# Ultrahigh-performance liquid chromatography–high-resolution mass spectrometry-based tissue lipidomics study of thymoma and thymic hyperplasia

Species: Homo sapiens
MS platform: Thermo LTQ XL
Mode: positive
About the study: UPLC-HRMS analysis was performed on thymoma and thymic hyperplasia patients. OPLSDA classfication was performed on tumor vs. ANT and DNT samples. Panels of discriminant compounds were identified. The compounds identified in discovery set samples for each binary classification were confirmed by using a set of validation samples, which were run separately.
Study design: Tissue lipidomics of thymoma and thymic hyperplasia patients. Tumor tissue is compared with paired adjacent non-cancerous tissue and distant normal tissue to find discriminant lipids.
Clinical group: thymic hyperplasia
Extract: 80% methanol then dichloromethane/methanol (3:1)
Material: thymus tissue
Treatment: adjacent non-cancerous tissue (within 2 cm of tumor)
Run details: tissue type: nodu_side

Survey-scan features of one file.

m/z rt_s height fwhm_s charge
1134.785 795 3.2e4 14 1
384.358 795 2.4e4 30 1
730.598 795 2.0e4 8 1
782.594 798 2.7e4 18 -
798.599 800 1.4e4 41 -
623.644 801 6.4e4 16 -
120.044 802 1.6e4 13 -
600.567 802 1.5e4 17 1
198.119 802 1.4e4 15 -
578.574 802 1.3e4 17 -
730.609 802 1.2e4 18 -
826.667 803 4.3e4 23 1
961.925 803 2.8e4 17 1
338.332 803 1.4e4 13 -
198.118 803 1.3e4 4 -
422.303 804 7.3e4 126 -
624.647 804 2.0e4 19 1
457.435 804 1.3e4 79 -
199.989 804 1.1e4 14 -
151.035 805 1.4e4 23 -
198.122 806 1.3e4 6 -
104.107 807 1.5e4 19 -
832.619 810 2.1e4 17 1
801.655 810 2.1e4 29 1
113.107 810 1.2e4 25 -
103.122 811 2.4e4 102 -
431.411 811 1.7e4 89 -
664.587 812 5.5e4 16 1
436.341 813 1.4e4 81 -
800.654 814 4.1e4 31 -
125.986 814 2.8e4 116 -
708.510 814 1.5e4 42 -
125.107 816 2.1e4 29 -
184.073 816 1.3e4 24 -
630.618 819 5.9e4 12 1
199.992 819 1.1e4 18 -
813.660 822 8.4e4 5 -
853.685 822 2.5e4 40 1
814.571 822 1.6e4 6 -
815.662 822 1.2e4 6 -
814.644 824 5.7e4 14 1
782.607 825 6.7e4 20 1
852.682 825 5.6e4 17 -
813.780 825 3.9e4 11 1
426.319 825 3.1e4 14 2
884.649 825 2.5e4 17 1
813.802 825 2.5e4 18 -
198.120 825 2.3e4 17 -
897.634 825 2.2e4 12 1
384.335 825 2.2e4 17 -
814.587 825 1.7e4 12 -
203.675 825 1.6e4 37 -
813.449 825 1.2e4 18 2
813.612 826 6.0e4 15 1
203.549 826 1.5e4 12 -
814.821 826 1.4e4 14 -
851.638 827 4.9e4 12 1
816.666 827 3.1e4 18 -
814.607 827 2.4e4 11 -
825.660 827 1.8e4 5 2
814.577 827 1.8e4 8 -
203.424 828 3.3e4 22 -
814.809 828 2.1e4 11 1
832.654 828 1.8e4 11 2
813.413 828 1.5e4 16 -
813.353 828 1.3e4 12 2
814.863 828 1.2e4 17 -
813.440 828 1.2e4 11 2
813.344 828 1.2e4 10 -
813.901 829 1.9e4 11 -
813.466 829 1.7e4 15 3
814.832 829 1.3e4 15 -
199.996 829 1.2e4 10 -
816.392 829 1.1e4 13 -
813.637 830 6.8e4 17 -
883.646 830 5.3e4 16 -
813.748 830 5.1e4 7 1
813.577 830 3.5e4 11 -
813.794 830 2.7e4 16 1
812.680 830 1.5e4 11 -
199.994 830 1.5e4 10 -
816.712 831 2.7e4 10 1
813.660 832 1.0e5 24 1
813.780 832 2.6e4 10 1
813.817 832 2.3e4 16 -
732.593 832 1.9e4 10 1
813.565 833 2.4e4 25 1
814.799 833 1.4e4 36 -
594.581 834 4.8e4 9 1
892.677 834 4.2e4 14 1
814.765 834 2.1e4 8 -
832.604 834 1.5e4 17 1
813.426 834 1.1e4 12 -
842.662 835 9.9e4 29 -
198.121 835 2.6e4 6 -
813.515 835 1.7e4 22 -
199.991 835 1.6e4 9 -
787.695 836 5.6e4 10 1
787.708 836 4.8e4 9 1
787.643 836 4.5e4 8 1
787.624 836 2.5e4 11 -
787.723 836 1.3e4 14 1
815.663 836 1.3e4 5 -
730.595 836 1.2e4 6 -
826.675 837 4.5e4 9 1
199.989 837 1.8e4 5 -
946.716 837 1.4e4 8 1
629.603 837 1.4e4 9 -
384.336 838 2.0e4 36 1
196.920 838 1.1e4 13 -
668.594 839 6.2e4 13 1
809.651 839 3.1e4 13 1
684.569 839 2.3e4 12 1
843.665 840 4.7e4 31 1
691.671 840 4.4e4 11 1
628.601 840 3.5e4 12 -
814.559 840 2.0e4 60 -
1051.933 840 1.9e4 11 1
628.549 840 1.3e4 15 1
838.628 840 1.2e4 5 -
1029.951 841 2.6e4 13 1
866.661 841 1.9e4 13 1
815.635 841 1.3e4 17 -
961.926 841 1.2e4 14 1
731.596 841 1.1e4 18 -
642.579 844 3.0e4 10 1
602.586 844 2.0e4 9 1
665.654 844 1.6e4 10 -
199.994 844 1.4e4 8 -
654.566 844 3.3e4 9 1
814.742 844 1.5e4 8 -
1003.935 844 1.4e4 11 1
664.587 845 8.9e4 9 1
768.690 845 1.9e4 53 -
812.672 845 1.9e4 17 -
813.620 846 2.7e4 6 -
813.649 847 7.6e4 14 -
813.728 847 6.6e4 9 -
814.599 847 1.4e4 7 -
816.711 849 2.2e4 14 -
813.533 849 1.1e4 16 2
384.335 850 2.9e4 22 -
884.649 850 2.3e4 17 1
199.990 850 1.6e4 9 -
338.330 850 1.5e4 6 -
572.441 850 1.3e4 46 -
868.677 851 4.6e4 13 1
814.658 851 3.5e4 6 -
896.711 851 2.5e4 8 1
813.589 851 2.1e4 16 -
800.672 851 1.6e4 14 -
734.569 851 1.3e4 47 1
826.676 852 1.9e4 13 -
626.571 852 1.7e4 10 1
814.761 852 1.6e4 15 -
813.858 852 1.1e4 17 -
891.883 853 2.2e4 9 1
814.772 854 1.4e4 11 -
850.629 855 1.6e4 9 -
199.992 855 1.5e4 14 -
732.594 855 1.2e4 6 -
829.705 855 5.6e4 18 -
832.661 855 3.8e4 9 1
708.613 855 2.5e4 8 1
198.117 855 2.3e4 19 -
902.697 856 3.4e4 8 1
744.590 856 3.1e4 9 1
845.608 856 2.6e4 55 -
813.633 856 2.2e4 9 1
338.334 856 1.9e4 4 -
384.324 857 1.3e4 15 -
809.656 857 1.3e4 9 -
592.602 858 5.3e4 7 -
824.614 858 3.1e4 9 1
384.360 858 2.9e4 37 -
384.338 858 2.7e4 9 -
784.667 859 7.6e4 7 1
593.597 859 5.9e4 8 1
706.597 859 3.9e4 12 1
826.630 859 1.5e4 24 -
724.659 859 1.2e4 6 -
812.552 859 1.2e4 22 -
815.633 859 1.2e4 23 -
676.678 859 1.1e4 25 -
815.733 861 1.6e4 8 -
189.102 862 5.7e4 142 -
872.636 862 5.1e4 10 1
690.603 862 2.0e4 9 1
675.675 862 2.0e4 26 -
858.634 862 1.8e4 7 1
837.682 862 1.4e4 10 -
894.694 864 1.4e4 18 1
199.993 864 1.4e4 18 -
732.612 864 1.1e4 14 -
876.682 865 5.4e4 12 1
790.688 865 3.4e4 7 1
826.666 866 3.1e4 9 1
752.639 866 1.6e4 59 1
785.653 866 1.2e4 14 -
800.651 867 2.8e4 15 1
